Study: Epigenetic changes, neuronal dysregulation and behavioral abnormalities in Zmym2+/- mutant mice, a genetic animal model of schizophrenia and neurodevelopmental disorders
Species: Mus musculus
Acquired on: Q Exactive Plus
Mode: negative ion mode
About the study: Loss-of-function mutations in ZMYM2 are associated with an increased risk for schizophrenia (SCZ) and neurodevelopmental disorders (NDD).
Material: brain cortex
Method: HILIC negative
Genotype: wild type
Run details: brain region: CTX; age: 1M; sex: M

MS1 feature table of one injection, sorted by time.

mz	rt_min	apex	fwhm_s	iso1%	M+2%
73.030	9.65	2.7e5	3	-	-
130.087	9.65	1.7e5	1	-	-
172.966	9.65	1.6e5	4	-	-
89.024	9.66	1.1e6	2	-	-
94.981	9.66	1.6e6	1	-	-
130.087	9.67	1.7e5	2	-	-
136.937	9.68	2.7e5	8	-	-
286.057	9.68	1.9e5	5	17	-
122.976	9.68	6.6e5	2	-	-
78.959	9.68	4.7e5	3	-	-
172.966	9.69	1.3e5	3	-	-
112.052	9.69	4.8e5	38	-	-
399.011	9.69	3.0e5	6	-	-
73.030	9.71	2.9e5	4	-	-
96.960	9.71	2.6e5	2	-	-
140.987	9.71	2.1e5	7	-	-
172.951	9.71	1.6e5	12	-	-
141.017	9.72	4.0e5	24	-	-
172.966	9.72	1.5e5	7	-	-
94.981	9.72	1.5e6	1	-	-
89.024	9.73	1.4e6	4	-	-
369.000	9.73	4.0e5	6	10	-
96.977	9.73	1.6e5	2	-	-
122.976	9.73	6.8e5	6	3	-
155.947	9.74	1.7e6	1	-	-
78.959	9.74	4.5e5	5	-	-
76.970	9.75	1.7e6	2	-	-
89.024	9.76	1.1e6	1	-	-
110.025	9.76	1.5e5	1	-	-
201.026	9.77	2.8e5	233	-	-
80.965	9.77	1.4e5	17	-	-
96.960	9.77	2.9e5	4	-	-
73.030	9.77	2.8e5	1	-	-
339.993	9.77	2.2e5	5	-	-
216.052	9.77	1.4e5	5	-	-
320.063	9.78	1.0e6	5	15	-
128.035	9.78	2.1e5	4	-	-
360.971	9.78	1.9e5	6	-	-
284.042	9.78	1.6e5	4	-	-
110.025	9.78	2.4e5	3	6	-
376.946	9.79	1.6e5	6	14	-
89.024	9.79	1.3e6	8	-	-
88.988	9.79	4.7e5	22	-	-
78.959	9.80	4.4e5	2	-	-
130.087	9.80	1.7e5	1	-	-
122.976	9.81	7.2e5	5	-	-
96.970	9.81	4.5e5	4	-	-
88.988	9.81	4.4e5	13	-	-
172.966	9.81	1.3e5	8	-	-
76.970	9.82	1.7e6	2	-	-
73.030	9.83	2.5e5	3	-	-
130.087	9.83	1.8e5	1	11	-
76.970	9.83	1.7e6	3	-	-
96.960	9.86	3.0e5	4	-	-
94.981	9.87	1.7e6	2	-	-
172.950	9.87	1.6e5	3	-	-
76.970	9.87	1.5e6	2	-	-
73.030	9.87	2.7e5	4	6	-
136.937	9.87	2.5e5	7	-	-
130.087	9.88	1.9e5	6	-	-
78.959	9.89	3.9e5	3	-	-
156.944	9.90	1.3e6	18	-	-
122.976	9.90	7.7e5	3	-	-
140.987	9.90	2.0e5	6	-	-
172.951	9.90	1.6e5	8	-	-
96.960	9.90	3.1e5	6	-	-
89.024	9.91	1.2e6	2	-	-
136.937	9.91	2.4e5	3	-	-
76.970	9.91	1.7e6	1	-	-
96.970	9.93	2.8e5	1	-	-
76.970	9.93	1.5e6	2	-	-
89.024	9.93	1.3e6	1	-	-
96.970	9.94	3.0e5	3	-	-
78.959	9.94	3.7e5	2	-	-
136.937	9.94	2.4e5	2	-	-
73.030	9.95	2.8e5	3	-	-
172.951	9.96	1.5e5	4	-	-
78.959	9.98	3.9e5	3	-	-
73.030	9.98	2.7e5	5	-	-
89.024	9.99	1.3e6	5	-	-
122.976	10.00	6.9e5	2	-	-
154.942	10.01	1.3e5	3	-	-
76.970	10.01	1.5e6	1	-	-
94.981	10.02	1.7e6	3	-	-
76.970	10.02	1.6e6	3	-	-
172.951	10.03	1.8e5	8	-	-
122.976	10.03	6.4e5	1	-	-
136.937	10.03	2.5e5	5	-	-
76.970	10.04	1.6e6	2	-	-
96.970	10.04	3.0e5	4	-	-
96.977	10.04	1.7e5	2	-	-
89.024	10.05	1.4e6	3	-	-
130.087	10.05	2.0e5	8	-	-
122.976	10.05	6.9e5	3	-	-
96.960	10.05	3.1e5	6	-	-
73.030	10.05	2.7e5	7	-	-
172.966	10.05	1.9e5	13	-	-
141.017	10.05	4.0e5	85	-	-
118.993	10.06	1.4e5	109	-	-
78.959	10.06	3.7e5	2	-	-
